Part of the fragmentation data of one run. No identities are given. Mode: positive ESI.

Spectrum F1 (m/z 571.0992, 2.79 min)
HIGH	301.0725
MID	293.0150, 302.0752
LOW	271.0334, 279.0907, 295.0125, 295.1136, 303.0697

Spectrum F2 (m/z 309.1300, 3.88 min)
HIGH	108.0441, 156.0108, 156.0762
MID	92.0489, 154.0609, 173.0583, 218.0225, 245.1032
LOW	127.0494, 141.0525, 155.0679, 157.0478, 157.0789, 230.0806

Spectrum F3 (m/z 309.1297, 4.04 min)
HIGH	108.0434, 156.0108, 156.0757
MID	92.0492, 154.0589, 155.0672, 173.0596, 218.0209, 245.1036
LOW	96.0463, 123.0844, 127.0504, 141.0551, 157.0141, 157.0508, 157.0789, 181.0853, 230.0798, 307.1215

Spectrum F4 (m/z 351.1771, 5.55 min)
HIGH	268.0968, 342.1158
MID	258.0798, 259.0784, 269.1016, 276.0910, 286.1058, 294.0974, 305.0817, 314.0862, 316.0846, 319.1007, 328.1037, 334.0964
LOW	123.0384, 212.1086, 240.0663, 333.1098, 342.0678, 346.1004

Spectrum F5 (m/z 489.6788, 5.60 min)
HIGH	268.0970, 328.1023, 333.1138, 342.1179
MID	314.0860, 319.0970, 343.1201, 388.1046
LOW	258.0808, 269.0995, 276.0916, 294.1013, 305.0830, 315.0905, 316.0849, 329.1044, 334.1148, 344.1182, 360.0760, 370.0975, 389.1078, 489.6810

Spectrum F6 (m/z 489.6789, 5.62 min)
HIGH	268.0968, 328.1020, 333.1118, 342.1179
MID	314.0864, 319.0975, 343.1194, 388.1064, 489.6811
LOW	269.0986, 276.0915, 305.0821, 315.0901, 316.0822, 329.1069, 333.3367, 334.1150, 336.1236, 344.1156, 360.0800, 378.0886, 389.1100

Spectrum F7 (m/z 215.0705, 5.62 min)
HIGH	184.1117, 212.1068
MID	123.0804, 185.1153, 213.1115

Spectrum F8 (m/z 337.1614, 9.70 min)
HIGH	60.0451, 72.0815, 83.0837, 95.0854, 97.0635, 107.0849, 109.1001, 121.0622, 123.0805, 163.1121, 165.0844, 209.0777, 275.1255, 277.1388, 277.1769, 279.1529, 284.2948, 335.1449, 335.1800, 335.2165
MID	161.1345, 223.0924

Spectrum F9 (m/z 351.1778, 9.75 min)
HIGH	95.0857, 109.0645, 123.0793, 223.0932, 235.0976, 284.2936, 293.1369, 349.1659, 349.1975, 351.1826
MID	97.0649, 99.0432, 121.0620, 121.1001, 163.0766, 193.0841, 221.1109, 235.1334, 263.1249, 291.1253, 291.1522, 349.2726

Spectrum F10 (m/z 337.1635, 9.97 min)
HIGH	60.0459, 109.1033, 111.0798, 121.0601, 121.0990, 123.0407, 127.0755, 133.0994, 137.0578, 149.1343, 163.0745, 193.0806, 249.1493, 256.2734, 277.1382, 335.1867, 335.2192
MID	95.0844, 177.0876, 278.1798, 279.1198, 335.1495

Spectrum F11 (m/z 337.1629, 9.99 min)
HIGH	69.0685, 83.0858, 109.1004, 121.0626, 121.1021, 123.0406, 123.0807, 135.1163, 137.0923, 142.1211, 163.0759, 193.0836, 209.0785, 249.1444, 277.1383, 279.1551, 284.2926, 321.3158, 335.1449, 335.1829, 337.1588
MID	137.1296

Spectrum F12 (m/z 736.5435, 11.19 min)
HIGH	74.0963
MID	123.0421, 137.0583, 195.0997, 197.0779, 211.0948, 237.1093, 329.1574, 385.1870
LOW	181.0837, 183.0614, 193.0839, 209.0798, 223.0942, 253.1025, 255.1210, 265.1041, 269.1350, 271.1127, 341.1545, 365.1953, 381.1927

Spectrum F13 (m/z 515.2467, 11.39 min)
HIGH	123.0413, 181.0831, 195.1000
MID	74.0964, 121.0617, 137.0569, 139.0726, 165.0508, 183.0621, 197.0782, 209.0775, 221.1152, 223.0942, 237.1103, 239.0908, 253.1430, 255.1211, 269.1374, 295.1501, 309.1654, 311.1466, 325.1633

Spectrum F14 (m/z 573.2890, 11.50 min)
HIGH	123.0412, 137.0566, 181.0848, 195.1011, 197.0781, 209.0775, 255.1210
MID	74.0958, 183.0643, 211.0952, 223.0946, 235.1292, 237.1081, 239.1278, 253.1061, 253.1405, 267.1238, 313.1640, 329.1645, 571.2782, 571.5081, 573.2860

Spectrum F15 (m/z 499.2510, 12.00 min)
HIGH	123.0411, 181.0840, 209.0779, 237.1096
MID	74.0958, 121.0614, 137.0570, 163.0732, 179.0682, 183.0603, 193.0827, 195.0990, 197.0780, 211.0918, 223.0927, 235.1289, 253.1033, 255.1191, 267.1195, 295.1526, 309.1682, 499.2495

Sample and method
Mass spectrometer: maXis
Preparation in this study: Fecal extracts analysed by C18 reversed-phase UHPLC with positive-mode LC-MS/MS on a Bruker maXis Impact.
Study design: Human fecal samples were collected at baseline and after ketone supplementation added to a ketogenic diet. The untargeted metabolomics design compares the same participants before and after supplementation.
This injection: run type: standard; material: standard mix; method: C18 RP-UHPLC, positive mode, Bruker maXis Impact
Dataset: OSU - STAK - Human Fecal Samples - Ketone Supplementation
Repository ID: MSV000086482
